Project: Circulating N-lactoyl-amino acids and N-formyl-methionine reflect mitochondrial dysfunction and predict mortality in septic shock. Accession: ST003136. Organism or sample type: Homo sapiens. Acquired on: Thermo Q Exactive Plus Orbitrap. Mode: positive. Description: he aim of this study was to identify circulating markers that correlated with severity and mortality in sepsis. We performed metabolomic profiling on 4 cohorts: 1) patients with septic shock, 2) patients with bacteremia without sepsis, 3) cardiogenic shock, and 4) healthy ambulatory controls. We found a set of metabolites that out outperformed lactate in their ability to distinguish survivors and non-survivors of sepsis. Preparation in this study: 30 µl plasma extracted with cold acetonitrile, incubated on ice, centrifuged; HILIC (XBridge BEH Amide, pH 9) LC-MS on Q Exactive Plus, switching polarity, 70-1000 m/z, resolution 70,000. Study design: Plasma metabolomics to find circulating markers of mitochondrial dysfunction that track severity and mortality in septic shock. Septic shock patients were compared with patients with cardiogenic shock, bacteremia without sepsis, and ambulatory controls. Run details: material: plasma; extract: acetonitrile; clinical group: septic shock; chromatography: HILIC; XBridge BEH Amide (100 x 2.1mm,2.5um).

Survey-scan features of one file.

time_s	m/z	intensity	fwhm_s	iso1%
353	228.022	9.3e5	34	-
353	350.984	7.7e5	10	-
353	186.984	7.7e5	37	-
353	128.948	6.9e5	16	-
353	104.980	4.5e5	21	-
353	229.155	4.0e5	6	-
353	268.949	3.9e5	20	-
353	857.019	3.1e5	7	-
353	186.967	2.6e5	22	-
353	105.042	2.6e5	17	-
353	268.853	2.0e5	18	-
354	441.094	1.1e6	6	-
354	707.019	1.1e6	6	-
354	529.010	1.0e6	6	-
354	581.992	9.9e5	6	-
354	543.013	9.8e5	6	-
354	847.063	9.2e5	6	-
354	652.014	9.1e5	5	-
354	523.097	8.6e5	5	-
354	611.013	8.5e5	6	47
354	540.990	8.4e5	6	-
354	789.022	7.3e5	7	-
354	734.018	6.7e5	5	-
354	622.996	6.3e5	3	-
354	207.014	6.1e5	8	-
354	459.030	6.0e5	6	-
354	871.025	5.8e5	6	-
354	359.091	4.9e5	5	-
354	499.989	4.9e5	5	-
354	511.969	4.0e5	5	-
354	371.020	3.7e5	5	-
354	704.998	3.0e5	5	-
355	663.995	6.1e5	6	-
355	929.066	5.6e5	6	-
355	377.028	5.2e5	5	-
355	253.015	5.1e5	5	-
355	603.034	4.9e5	5	-
355	593.972	4.8e5	7	-
355	716.977	4.2e5	7	-
355	745.998	4.2e5	6	-
355	552.971	3.6e5	5	-
355	634.974	3.5e5	8	-
355	522.429	3.2e5	8	-
355	488.009	3.2e5	8	-
355	299.009	2.8e5	34	-
355	910.002	2.7e5	6	-
355	574.512	2.5e5	6	-
355	400.989	2.3e5	6	-
355	827.999	1.9e5	6	-
355	114.066	1.7e5	10	-
357	528.052	9.4e5	7	-
357	446.049	7.2e5	10	-
357	304.025	5.7e5	9	-
357	692.058	3.6e5	9	-
357	388.007	3.1e5	7	-
357	228.984	2.1e5	15	-
357	470.011	2.1e5	9	-
357	552.013	2.1e5	6	-
358	610.055	6.4e5	10	-
358	774.061	2.0e5	6	-
359	235.027	9.7e5	9	-
359	481.035	5.8e5	7	-
359	478.025	4.7e5	8	-
359	563.038	4.5e5	5	-
359	337.981	4.4e5	6	-
359	396.022	4.2e5	8	-
359	105.007	3.9e5	7	-
359	645.041	3.6e5	6	-
359	104.977	2.8e5	7	-
359	642.031	2.3e5	6	-
359	961.466	2.1e5	5	-
359	586.999	2.1e5	6	-
359	354.009	2.0e5	21	-
360	232.016	9.0e5	7	-
360	109.060	7.8e5	7	-
360	340.991	6.9e5	6	-
360	106.050	6.7e5	7	-
360	257.009	5.3e5	6	-
360	560.028	4.7e5	6	-
360	253.999	4.4e5	8	-
360	179.062	4.2e5	9	-
360	446.995	3.0e5	7	-
360	868.957	2.8e5	8	-
360	422.994	2.8e5	8	-
360	419.983	2.7e5	7	-
360	364.992	2.5e5	11	-
360	669.041	2.3e5	5	-
360	504.996	2.0e5	5	-
360	583.991	2.0e5	6	-
360	727.043	1.9e5	5	-
361	259.027	1.1e6	8	-
361	399.032	6.8e5	7	-
361	362.094	6.6e5	6	-
361	423.033	6.5e5	7	-
361	505.036	5.2e5	6	-
361	281.009	4.8e5	7	-
361	587.039	4.3e5	6	-
361	199.006	3.0e5	5	-
361	87.055	2.1e5	10	-
362	168.099	8.1e5	6	-
362	250.102	7.4e5	6	-
362	261.045	6.6e5	5	-
362	292.976	3.0e5	22	-
362	564.908	3.0e5	20	-
362	111.055	2.7e5	7	-
362	562.984	1.6e5	8	-
363	321.017	5.2e5	7	-
363	217.082	4.0e5	5	-
366	176.103	9.0e5	5	-
366	779.917	5.4e5	21	70
366	192.024	4.9e5	5	-
366	460.924	3.9e5	21	-
366	545.889	3.8e5	17	-
366	466.076	3.7e5	7	-
366	214.006	3.6e5	6	-
366	451.905	3.5e5	16	-
366	844.880	2.8e5	18	-
366	885.880	2.5e5	6	-
366	739.417	2.2e5	17	-
366	400.903	2.2e5	7	-
367	360.150	1.0e6	8	-
367	384.072	9.3e5	6	-
367	656.913	8.5e5	17	-
367	615.911	8.4e5	17	-
367	533.908	8.3e5	18	-
367	302.069	8.1e5	6	-
367	586.891	7.5e5	20	-
367	492.907	6.7e5	8	-
367	159.076	5.5e5	6	-
367	646.911	4.7e5	20	-
367	104.980	4.0e5	15	-
367	791.897	3.7e5	17	52
367	294.938	3.6e5	22	-
367	803.877	3.4e5	8	-
367	824.969	2.8e5	11	-
367	481.915	2.1e5	5	-
367	575.412	2.1e5	15	-
367	520.944	1.6e5	11	-
367	99.055	1.4e5	10	-
368	87.977	1.0e6	37	-
368	387.087	9.9e5	7	-
368	861.920	7.1e5	18	-
368	278.943	6.2e5	36	-
368	212.972	5.5e5	30	-
368	469.089	5.3e5	8	-
368	360.946	4.3e5	18	-
368	333.955	4.1e5	14	-
368	645.434	4.1e5	17	-
368	684.924	4.0e5	18	-
368	529.111	4.0e5	7	-
368	630.081	3.9e5	5	-
368	439.925	3.5e5	17	-
368	182.115	3.4e5	6	-
368	442.950	3.2e5	34	-
368	680.874	3.0e5	8	-
368	551.092	2.9e5	10	-
368	633.095	2.7e5	6	-
368	145.049	2.6e5	6	-
368	325.112	2.4e5	5	-
368	833.900	2.4e5	14	-
368	706.932	2.3e5	21	-
368	415.958	2.3e5	29	-
368	481.428	2.2e5	18	-
368	268.851	1.7e5	10	-
368	246.951	1.5e5	14	-
368	472.939	1.4e5	11	-
369	518.965	9.0e5	17	-
369	756.458	9.0e5	10	-
369	633.454	8.0e5	17	-
369	78.106	4.7e5	6	-
369	744.977	4.0e5	11	-
369	292.976	3.5e5	10	-
369	955.904	3.3e5	11	-
369	187.013	2.5e5	26	-
369	391.997	2.4e5	28	-
369	616.413	2.3e5	14	-
369	269.146	2.2e5	20	-
369	187.080	1.6e5	13	-
369	163.060	1.4e5	8	-
370	104.998	6.8e5	14	-
370	826.481	6.6e5	8	-
370	269.022	6.3e5	34	-
370	498.969	4.9e5	10	-
370	686.436	4.3e5	17	42
370	698.416	3.6e5	15	-
370	187.009	3.6e5	37	-
370	105.001	2.7e5	18	-
370	967.885	2.4e5	17	-
370	269.035	2.2e5	8	-
370	623.953	2.2e5	14	-
370	715.097	2.1e5	5	-
370	610.495	1.9e5	6	-
370	186.958	1.8e5	18	-
370	89.880	1.1e5	6	-
371	270.977	9.8e5	21	-
371	715.457	9.0e5	11	45
371	931.942	7.9e5	9	-
371	797.459	7.0e5	11	-
371	867.481	6.6e5	7	-
371	914.902	5.4e5	18	-
